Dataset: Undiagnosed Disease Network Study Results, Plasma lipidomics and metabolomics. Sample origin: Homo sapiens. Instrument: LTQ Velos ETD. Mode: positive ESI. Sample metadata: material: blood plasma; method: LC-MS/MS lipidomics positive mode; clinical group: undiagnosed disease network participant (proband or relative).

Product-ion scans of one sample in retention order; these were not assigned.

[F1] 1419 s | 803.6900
184.0698 ... 1000 | 185.0542 ... 253 | 785.7159 ... 193 | 784.7416 ... 102 | 186.1207 ... 58

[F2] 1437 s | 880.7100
184.0732 ... 1000 | 185.0542 ... 214 | 186.0127 ... 43 | 593.5109 ... 37 | 820.6166 ... 31

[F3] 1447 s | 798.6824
184.0737 ... 1000 | 185.0773 ... 78 | 264.2689 ... 66

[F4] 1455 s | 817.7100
184.0844 ... 1000 | 799.7844 ... 279 | 185.0671 ... 275 | 186.0769 ... 101

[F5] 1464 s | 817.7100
184.0823 ... 1000 | 799.8284 ... 265 | 185.0623 ... 252 | 186.0439 ... 91

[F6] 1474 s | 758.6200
184.0736 ... 1000 | 147.0806 ... 148 | 577.5107 ... 116 | 461.3544 ... 97 | 460.3516 ... 91
485.3541 ... 86 | 484.3517 ... 80 | 148.0839 ... 62 | 576.5062 ... 62 | 459.3470 ... 38

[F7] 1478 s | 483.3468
147.0533 ... 1000 | 319.3661 ... 678 | 465.2292 ... 432 | 263.2711 ... 350 | 221.1812 ... 263
466.3458 ... 200 | 245.2044 ... 175 | 337.3124 ... 132 | 423.2657 ... 132 | 129.1246 ... 123

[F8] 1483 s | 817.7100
184.0241 ... 1000 | 799.8926 ... 196 | 185.0262 ... 48 | 757.5898 ... 45

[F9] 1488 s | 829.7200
184.0803 ... 1000 | 811.7672 ... 271

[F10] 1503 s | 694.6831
694.6860 ... 1000 | 676.7039 ... 394 | 311.3330 ... 237 | 677.5786 ... 216 | 309.3130 ... 184
636.5983 ... 99 | 634.5328 ... 88 | 659.5356 ... 62 | 635.5090 ... 61 | 395.4408 ... 44

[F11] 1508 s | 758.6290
184.0736 ... 1000 | 147.0804 ... 255 | 577.5203 ... 192 | 485.3606 ... 191 | 459.3483 ... 152
265.2558 ... 42 | 681.0695 ... 33

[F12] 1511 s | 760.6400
460.3785 ... 1000 | 487.3732 ... 868 | 461.3441 ... 845 | 579.5493 ... 829 | 486.3778 ... 819
743.6496 ... 587 | 578.5930 ... 538 | 459.3909 ... 394 | 485.3696 ... 256 | 601.5475 ... 149

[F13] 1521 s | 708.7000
650.7260 ... 1000 | 690.7232 ... 489 | 632.7564 ... 474 | 663.5508 ... 395 | 691.6420 ... 285
648.6017 ... 129 | 523.5566 ... 118 | 411.3883 ... 104 | 551.5035 ... 97 | 549.6113 ... 93

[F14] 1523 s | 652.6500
634.6498 ... 1000 | 311.2945 ... 333 | 297.2791 ... 303 | 298.3109 ... 251 | 280.3011 ... 109
354.3737 ... 99 | 616.6387 ... 88 | 133.0861 ... 77 | 284.2956 ... 77 | 282.3166 ... 74

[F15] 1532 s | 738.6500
440.4218 ... 1000 | 439.4338 ... 774 | 441.3944 ... 725 | 464.4303 ... 521 | 465.4180 ... 499
577.5561 ... 456 | 721.6899 ... 398 | 438.4149 ... 398 | 493.4534 ... 292 | 492.4525 ... 268

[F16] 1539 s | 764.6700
747.6852 ... 1000 | 468.4211 ... 343 | 490.4236 ... 324 | 491.4003 ... 306 | 467.4346 ... 300
729.6843 ... 294 | 746.6348 ... 276 | 469.4306 ... 251 | 466.4311 ... 235 | 575.5234 ... 210

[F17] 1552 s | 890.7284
873.8188 ... 1000 | 591.6241 ... 628 | 597.5657 ... 310 | 617.5883 ... 278 | 595.5695 ... 240
593.5743 ... 229 | 577.6018 ... 151 | 571.5618 ... 133 | 603.6229 ... 108 | 545.5645 ... 91

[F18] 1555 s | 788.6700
771.6887 ... 1000 | 488.4074 ... 952 | 487.4200 ... 848 | 486.4207 ... 777 | 467.4286 ... 699
606.6089 ... 557 | 489.3632 ... 540 | 607.5906 ... 445 | 485.4597 ... 350 | 770.8545 ... 200

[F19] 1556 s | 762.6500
581.5405 ... 1000 | 489.3879 ... 945 | 147.0805 ... 889 | 461.3539 ... 704 | 488.3813 ... 701
460.3505 ... 691 | 577.5193 ... 518 | 184.0734 ... 481 | 580.5385 ... 471 | 148.0837 ... 468

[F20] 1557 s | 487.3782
147.0969 ... 1000 | 267.2940 ... 152 | 129.0744 ... 112 | 341.3789 ... 111 | 469.4276 ... 48
185.1843 ... 45 | 203.1011 ... 32 | 249.2581 ... 31 | 148.0276 ... 31

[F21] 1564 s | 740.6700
440.4269 ... 1000 | 722.7466 ... 947 | 441.3842 ... 815 | 467.4142 ... 657 | 495.4526 ... 557
466.4078 ... 555 | 723.6873 ... 493 | 551.5034 ... 492 | 494.4713 ... 473 | 439.4446 ... 431

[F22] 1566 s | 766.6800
468.4796 ... 1000 | 469.4561 ... 851 | 467.4647 ... 633 | 577.5986 ... 568 | 493.4780 ... 473
492.4907 ... 442 | 749.7612 ... 357 | 521.5109 ... 306 | 549.5228 ... 304 | 576.5931 ... 300

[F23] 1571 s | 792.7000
775.7934 ... 1000 | 494.5250 ... 553 | 493.5131 ... 510 | 495.4984 ... 410 | 603.6382 ... 359
492.4993 ... 350 | 602.6251 ... 267 | 774.7895 ... 262 | 575.6273 ... 170 | 547.5412 ... 163

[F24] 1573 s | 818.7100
801.7911 ... 1000 | 520.5330 ... 233 | 521.5129 ... 224 | 601.5855 ... 217 | 600.5916 ... 132
519.5521 ... 117 | 800.9994 ... 76 | 783.8145 ... 76 | 547.5179 ... 70 | 546.5486 ... 67

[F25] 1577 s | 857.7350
840.8855 ... 1000 | 538.5345 ... 768 | 537.5595 ... 433 | 839.9425 ... 325 | 552.5260 ... 163
797.7421 ... 157 | 523.4445 ... 151 | 524.4964 ... 147 | 601.6000 ... 123 | 656.7542 ... 121

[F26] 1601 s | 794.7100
496.4777 ... 1000 | 495.4685 ... 933 | 548.5068 ... 802 | 549.5183 ... 791 | 494.4825 ... 764
497.4617 ... 637 | 521.4775 ... 610 | 522.4857 ... 590 | 520.4741 ... 566 | 777.7272 ... 530

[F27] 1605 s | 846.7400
829.7440 ... 1000 | 575.5286 ... 466 | 574.5541 ... 361 | 548.5053 ... 309 | 549.5065 ... 305
547.5211 ... 175 | 573.5836 ... 100 | 601.5389 ... 96 | 811.7499 ... 95 | 546.5355 ... 77

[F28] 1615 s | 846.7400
829.7642 ... 1000 | 551.5426 ... 210 | 550.5460 ... 202 | 573.5549 ... 166 | 549.5621 ... 149
811.7496 ... 147 | 575.5460 ... 128 | 572.5468 ... 111 | 601.5686 ... 108 | 574.5508 ... 103

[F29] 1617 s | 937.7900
937.7999 ... 1000 | 919.9218 ... 319 | 920.8962 ... 213 | 877.7722 ... 131 | 637.6256 ... 88
919.1360 ... 82 | 629.6037 ... 74 | 589.5455 ... 66 | 655.5234 ... 65 | 879.4370 ... 63

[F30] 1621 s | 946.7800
601.5346 ... 1000 | 929.8045 ... 567 | 625.5477 ... 334 | 647.5271 ... 165 | 649.5477 ... 112
599.5653 ... 88 | 673.5612 ... 50 | 911.7891 ... 39 | 311.2540 ... 38 | 627.5516 ... 32

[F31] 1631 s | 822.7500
551.5460 ... 1000 | 550.5762 ... 895 | 523.5080 ... 809 | 549.5804 ... 799 | 522.5244 ... 762
805.9469 ... 541 | 577.5829 ... 521 | 548.5781 ... 450 | 576.6069 ... 353 | 521.5989 ... 306

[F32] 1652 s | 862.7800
845.8076 ... 1000 | 565.5184 ... 553 | 564.5377 ... 499 | 603.5347 ... 443 | 563.5398 ... 409
589.5197 ... 392 | 602.5288 ... 355 | 588.5530 ... 325 | 562.5690 ... 299 | 577.6009 ... 248

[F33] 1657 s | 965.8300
948.0718 ... 1000 | 948.8627 ... 551 | 587.5972 ... 459 | 563.5631 ... 371 | 617.5533 ... 336
709.6628 ... 268 | 575.6683 ... 261 | 904.8616 ... 257 | 565.5126 ... 214 | 656.7361 ... 188

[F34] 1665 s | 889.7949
872.9566 ... 1000 | 871.8428 ... 677 | 566.7219 ... 434 | 854.7310 ... 342 | 531.6007 ... 318
605.6136 ... 292 | 592.4891 ... 272 | 594.6160 ... 229 | 673.6464 ... 226 | 590.8245 ... 225

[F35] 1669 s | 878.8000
861.8467 ... 1000 | 623.5573 ... 836 | 597.5834 ... 760 | 604.6068 ... 660 | 579.5896 ... 629
578.5932 ... 541 | 599.6149 ... 535 | 605.5964 ... 510 | 580.6150 ... 487 | 603.6492 ... 469

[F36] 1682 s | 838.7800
565.5916 ... 1000 | 564.6165 ... 775 | 539.6128 ... 737 | 538.5999 ... 727 | 579.6255 ... 488
578.6235 ... 410 | 553.5737 ... 307 | 821.8564 ... 303 | 552.5918 ... 282 | 537.5950 ... 267

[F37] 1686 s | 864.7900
565.5923 ... 1000 | 591.6046 ... 889 | 566.6149 ... 689 | 567.5908 ... 689 | 564.5857 ... 660
590.6025 ... 653 | 577.5768 ... 580 | 579.6425 ... 510 | 578.6140 ... 472 | 847.8973 ... 442

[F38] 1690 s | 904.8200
604.6395 ... 1000 | 605.5857 ... 954 | 887.9146 ... 309 | 603.6655 ... 278 | 886.9464 ... 50

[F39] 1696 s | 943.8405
925.7708 ... 1000 | 926.8558 ... 587 | 593.7356 ... 240 | 644.5839 ... 214 | 643.6453 ... 177
646.6254 ... 160 | 883.0257 ... 158 | 577.5927 ... 138 | 656.6846 ... 132 | 908.8754 ... 128

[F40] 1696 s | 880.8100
599.5013 ... 1000 | 577.5203 ... 895 | 625.5177 ... 653 | 603.5351 ... 552 | 575.5007 ... 91
597.4832 ... 83 | 265.2532 ... 75 | 579.5378 ... 67 | 601.5159 ... 55 | 121.1020 ... 51

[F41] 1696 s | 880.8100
599.5958 ... 1000 | 580.6259 ... 997 | 625.6130 ... 749 | 579.6415 ... 722 | 606.6585 ... 559
581.6265 ... 556 | 607.6507 ... 364 | 605.6343 ... 356 | 863.9538 ... 356 | 578.6511 ... 323

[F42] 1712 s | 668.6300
370.3504 ... 1000 | 371.3314 ... 649 | 369.3551 ... 438 | 651.7083 ... 161 | 311.2180 ... 68
650.7135 ... 65 | 435.9977 ... 37

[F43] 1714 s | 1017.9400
369.3278 ... 1000 | 649.6099 ... 582 | 647.6035 ... 270 | 493.5041 ... 89 | 565.5662 ... 70
729.6793 ... 40 | 737.7068 ... 33

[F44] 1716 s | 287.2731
175.1243 ... 1000 | 203.1767 ... 664 | 231.1783 ... 640 | 189.1371 ... 560 | 135.0891 ... 520
161.1691 ... 505 | 217.1841 ... 481 | 191.1526 ... 402 | 205.1709 ... 340 | 177.1451 ... 276

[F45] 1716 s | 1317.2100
1300.0977 ... 1000 | 1299.1636 ... 565 | 1226.2173 ... 294 | 605.0120 ... 286 | 1266.9806 ... 272
947.7307 ... 270 | 1190.3142 ... 248 | 1197.6458 ... 217 | 954.5924 ... 184 | 1063.0178 ... 180

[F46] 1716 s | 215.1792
133.0867 ... 1000 | 159.1147 ... 975 | 187.2164 ... 828 | 119.0639 ... 684 | 173.2247 ... 605
145.0625 ... 537 | 121.0949 ... 306 | 135.0971 ... 248 | 105.1114 ... 207 | 107.1280 ... 171

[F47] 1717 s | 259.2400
203.1958 ... 1000 | 147.1178 ... 793 | 133.0651 ... 435 | 189.0913 ... 367 | 175.1107 ... 328
161.1221 ... 295 | 163.1337 ... 294 | 149.1314 ... 261 | 177.1753 ... 238 | 95.1202 ... 166

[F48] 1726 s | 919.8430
620.7433 ... 1000 | 619.7304 ... 607 | 604.7083 ... 462 | 621.6962 ... 446 | 646.7416 ... 394
576.6369 ... 314 | 603.6498 ... 312 | 578.7024 ... 305 | 903.1146 ... 257 | 577.6815 ... 225

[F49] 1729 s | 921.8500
921.8600 ... 1000 | 903.9698 ... 119 | 904.9941 ... 70 | 637.5676 ... 51 | 620.6113 ... 49
647.7964 ... 47 | 791.8597 ... 45 | 861.6904 ... 39 | 605.4798 ... 37 | 639.7458 ... 36

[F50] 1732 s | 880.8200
607.6329 ... 1000 | 579.5999 ... 979 | 580.6116 ... 760 | 581.5834 ... 727 | 578.5942 ... 700
606.6439 ... 655 | 863.8975 ... 208 | 605.6843 ... 205 | 551.5423 ... 202 | 577.5661 ... 186

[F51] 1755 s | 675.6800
675.6828 ... 1000 | 306.2389 ... 377 | 305.2227 ... 334 | 307.2253 ... 164 | 369.3127 ... 25
658.5809 ... 23 | 657.6190 ... 21 | 371.4118 ... 21

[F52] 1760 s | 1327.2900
1175.6989 ... 1000 | 1308.5537 ... 850 | 1297.1888 ... 839 | 1267.2562 ... 738 | 1225.2758 ... 643
1027.6082 ... 620 | 1310.2209 ... 538 | 1045.1893 ... 536 | 510.6034 ... 490 | 1083.9485 ... 430

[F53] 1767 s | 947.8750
947.8695 ... 1000 | 648.6400 ... 961 | 647.6418 ... 865 | 674.6243 ... 727 | 673.6458 ... 644
577.5123 ... 432 | 578.5402 ... 415 | 649.6361 ... 373 | 576.5350 ... 330 | 650.6629 ... 316

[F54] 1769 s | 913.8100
628.6144 ... 1000 | 630.5964 ... 461 | 627.6297 ... 441 | 629.6180 ... 336 | 656.6641 ... 120
600.5807 ... 94 | 601.5674 ... 72 | 606.6598 ... 69 | 657.6646 ... 63

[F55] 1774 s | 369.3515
243.2293 ... 1000 | 161.1224 ... 782 | 287.2630 ... 751 | 257.2297 ... 695 | 233.2412 ... 650
203.1978 ... 623 | 259.2441 ... 608 | 135.1001 ... 579 | 189.1443 ... 520 | 147.0974 ... 492

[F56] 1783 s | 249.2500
132.1096 ... 1000 | 118.1285 ... 281 | 231.1384 ... 109

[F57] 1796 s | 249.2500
132.1212 ... 1000 | 118.1088 ... 277 | 231.1826 ... 87

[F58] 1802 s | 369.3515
369.3476 ... 1000 | 243.1799 ... 165 | 287.2382 ... 134 | 161.1311 ... 115 | 233.2481 ... 108
257.2111 ... 100 | 259.1734 ... 92 | 189.2038 ... 88 | 147.1006 ... 87 | 135.1048 ... 82

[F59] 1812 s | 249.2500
132.1184 ... 1000 | 118.1280 ... 323 | 231.1284 ... 101

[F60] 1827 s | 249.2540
132.1305 ... 1000 | 118.1161 ... 322 | 231.1653 ... 111

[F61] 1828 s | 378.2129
335.8289 ... 1000 | 99.0439 ... 777 | 123.0803 ... 752 | 360.2052 ... 708 | 97.0643 ... 662
141.0909 ... 504 | 95.0850 ... 396 | 254.1633 ... 373 | 305.2299 ... 369 | 133.1006 ... 348

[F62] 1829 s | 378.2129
378.2092 ... 1000 | 360.1970 ... 318 | 361.1729 ... 181 | 319.2155 ... 76 | 318.1867 ... 71
115.1369 ... 56 | 99.0288 ... 48 | 293.1667 ... 46 | 334.1756 ... 36 | 97.0933 ... 35

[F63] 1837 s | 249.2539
132.1453 ... 1000 | 118.1250 ... 290 | 231.1340 ... 101

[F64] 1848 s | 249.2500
132.1401 ... 1000 | 118.1461 ... 261 | 231.2162 ... 108

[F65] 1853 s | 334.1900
316.2135 ... 1000 | 215.1399 ... 794 | 317.2208 ... 581 | 274.2386 ... 289 | 169.1566 ... 221
276.1324 ... 215 | 299.2307 ... 125 | 249.1821 ... 113 | 167.1902 ... 113 | 288.1639 ... 101

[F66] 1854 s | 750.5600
689.5279 ... 1000 | 351.3842 ... 662 | 312.6876 ... 636 | 732.7562 ... 622 | 99.9571 ... 617
620.3762 ... 606 | 655.4528 ... 594 | 307.3107 ... 564 | 219.0990 ... 519 | 111.9996 ... 513

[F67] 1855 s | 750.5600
732.8204 ... 1000 | 690.5387 ... 522 | 665.3052 ... 413 | 733.6453 ... 381 | 715.4572 ... 308
692.7024 ... 299 | 731.8652 ... 278 | 620.4604 ... 244 | 714.5300 ... 213 | 691.7118 ... 183

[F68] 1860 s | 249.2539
132.1058 ... 1000 | 118.1420 ... 281 | 231.1543 ... 87

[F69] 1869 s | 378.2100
360.2466 ... 1000 | 361.2481 ... 504 | 318.1423 ... 261 | 319.2123 ... 190 | 99.1116 ... 125
320.1959 ... 105 | 248.2532 ... 102 | 290.1889 ... 96 | 292.8326 ... 88 | 334.0915 ... 86

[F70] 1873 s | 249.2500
132.1102 ... 1000 | 118.1219 ... 263 | 231.1394 ... 95

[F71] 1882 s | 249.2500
132.1234 ... 1000 | 118.1416 ... 282 | 231.1340 ... 101

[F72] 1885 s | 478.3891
478.3858 ... 1000 | 461.2617 ... 349 | 460.3422 ... 260 | 419.1262 ... 168 | 418.2187 ... 115
421.2093 ... 104 | 420.2223 ... 86 | 443.2998 ... 74 | 391.2647 ... 67 | 393.1609 ... 65

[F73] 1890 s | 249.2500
132.1398 ... 1000 | 118.1259 ... 295 | 231.1556 ... 99

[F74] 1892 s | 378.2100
360.2781 ... 1000 | 361.1894 ... 608 | 318.1678 ... 304 | 319.1612 ... 210 | 99.1094 ... 190
343.2186 ... 176 | 115.1530 ... 176 | 320.1755 ... 145 | 97.0477 ... 142 | 332.3651 ... 140

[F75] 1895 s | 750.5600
732.8058 ... 1000 | 690.3776 ... 598 | 733.7005 ... 475 | 665.2968 ... 402 | 692.5897 ... 352
732.1249 ... 297 | 714.6516 ... 240 | 676.6522 ... 189 | 626.5243 ... 186 | 691.1876 ... 176

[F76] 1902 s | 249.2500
132.0808 ... 1000 | 118.1079 ... 279 | 231.1104 ... 102

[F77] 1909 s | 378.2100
360.2229 ... 1000 | 361.2491 ... 681 | 318.3871 ... 297 | 319.2197 ... 247 | 113.1111 ... 167
99.0608 ... 153 | 157.0701 ... 149 | 317.6904 ... 148 | 123.1429 ... 148 | 343.2410 ... 140

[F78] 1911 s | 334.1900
316.2396 ... 1000 | 317.2093 ... 800 | 215.2603 ... 546 | 299.2275 ... 272 | 101.0887 ... 270
169.0723 ... 191 | 274.3352 ... 189 | 97.0773 ... 177 | 108.9796 ... 169 | 276.1461 ... 166

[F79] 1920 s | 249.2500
132.1362 ... 1000 | 118.1442 ... 309 | 231.1517 ... 104

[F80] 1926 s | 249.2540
132.1124 ... 1000 | 118.0912 ... 294 | 231.0699 ... 117

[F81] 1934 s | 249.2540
132.1124 ... 1000 | 118.1323 ... 310 | 231.1407 ... 107

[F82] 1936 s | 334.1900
215.1284 ... 1000 | 104.9926 ... 356 | 316.1858 ... 226 | 97.0649 ... 177 | 113.0587 ... 168
169.0856 ... 153 | 115.0751 ... 134 | 173.1719 ... 130 | 131.0838 ... 119 | 95.0847 ... 112

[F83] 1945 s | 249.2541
132.0967 ... 1000 | 231.1835 ... 96

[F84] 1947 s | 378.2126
360.1667 ... 1000 | 361.2534 ... 644 | 318.1342 ... 351 | 319.1058 ... 296 | 99.0634 ... 163
123.0993 ... 136 | 343.1399 ... 133 | 248.1365 ... 131 | 113.0422 ... 115 | 111.0949 ... 108

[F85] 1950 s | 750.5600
732.6925 ... 1000 | 690.5319 ... 510 | 692.2109 ... 360 | 733.6120 ... 306 | 665.2139 ... 232
626.5641 ... 216 | 731.8161 ... 195 | 715.4100 ... 194 | 689.6781 ... 172 | 676.4756 ... 137

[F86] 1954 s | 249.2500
132.1508 ... 1000 | 118.1313 ... 279 | 231.1768 ... 126

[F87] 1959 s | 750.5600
732.7077 ... 1000 | 690.6567 ... 466 | 733.6180 ... 453 | 665.3228 ... 428 | 620.3979 ... 281
692.5367 ... 245 | 731.8364 ... 233 | 689.8242 ... 185 | 715.6702 ... 145 | 693.4144 ... 115

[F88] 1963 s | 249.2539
132.1486 ... 1000 | 118.1087 ... 292 | 231.1325 ... 115

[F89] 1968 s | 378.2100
360.2531 ... 1000 | 361.2135 ... 538 | 318.1375 ... 370 | 319.1828 ... 274 | 292.9455 ... 266
320.1410 ... 127 | 115.0891 ... 127 | 99.0941 ... 122 | 334.2393 ... 120 | 113.1157 ... 118

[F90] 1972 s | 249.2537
132.1473 ... 1000 | 231.1583 ... 86

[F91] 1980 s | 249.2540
132.1344 ... 1000 | 118.1127 ... 316 | 231.1244 ... 122

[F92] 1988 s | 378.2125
99.0439 ... 1000 | 97.0644 ... 724 | 360.2607 ... 684 | 360.2115 ... 610 | 115.0747 ... 581
334.1736 ... 555 | 258.1997 ... 535 | 136.9985 ... 514 | 273.8706 ... 469 | 297.3345 ... 456

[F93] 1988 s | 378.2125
360.3106 ... 1000 | 361.2379 ... 464 | 318.1662 ... 426 | 319.1563 ... 233 | 99.0527 ... 189
96.9921 ... 181 | 123.1377 ... 166 | 115.1333 ... 147 | 320.2872 ... 142 | 293.0822 ... 134

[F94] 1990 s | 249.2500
132.1446 ... 1000 | 118.1309 ... 313 | 231.1835 ... 99

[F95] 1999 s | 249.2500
132.0882 ... 1000 | 118.1091 ... 291 | 231.1051 ... 91

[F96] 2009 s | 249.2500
132.1305 ... 1000 | 118.1433 ... 300 | 231.1682 ... 107

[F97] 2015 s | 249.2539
132.1127 ... 1000 | 118.1137 ... 305 | 231.0773 ... 97

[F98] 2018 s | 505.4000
487.3304 ... 1000 | 445.2744 ... 455 | 488.2616 ... 305 | 447.2038 ... 297 | 469.2954 ... 120
461.1142 ... 115 | 417.3768 ... 114 | 391.1507 ... 111 | 431.2165 ... 109 | 443.1467 ... 102

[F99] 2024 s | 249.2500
132.1271 ... 1000 | 118.0923 ... 295 | 231.1492 ... 105

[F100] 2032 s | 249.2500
132.1578 ... 1000 | 231.1507 ... 113

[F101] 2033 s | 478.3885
461.3239 ... 1000 | 460.4538 ... 779 | 418.2474 ... 546 | 419.2020 ... 412 | 421.2416 ... 314
443.2661 ... 247 | 459.7129 ... 219 | 420.1905 ... 201 | 391.3357 ... 181 | 393.1504 ... 153

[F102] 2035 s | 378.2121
360.3681 ... 1000 | 361.3594 ... 747 | 318.3354 ... 490 | 99.0701 ... 301 | 319.3271 ... 277
320.1848 ... 212 | 248.1429 ... 205 | 97.0662 ... 194 | 336.8666 ... 182 | 317.6631 ... 181

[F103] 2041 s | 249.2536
132.1218 ... 1000 | 118.1175 ... 318 | 231.1095 ... 96
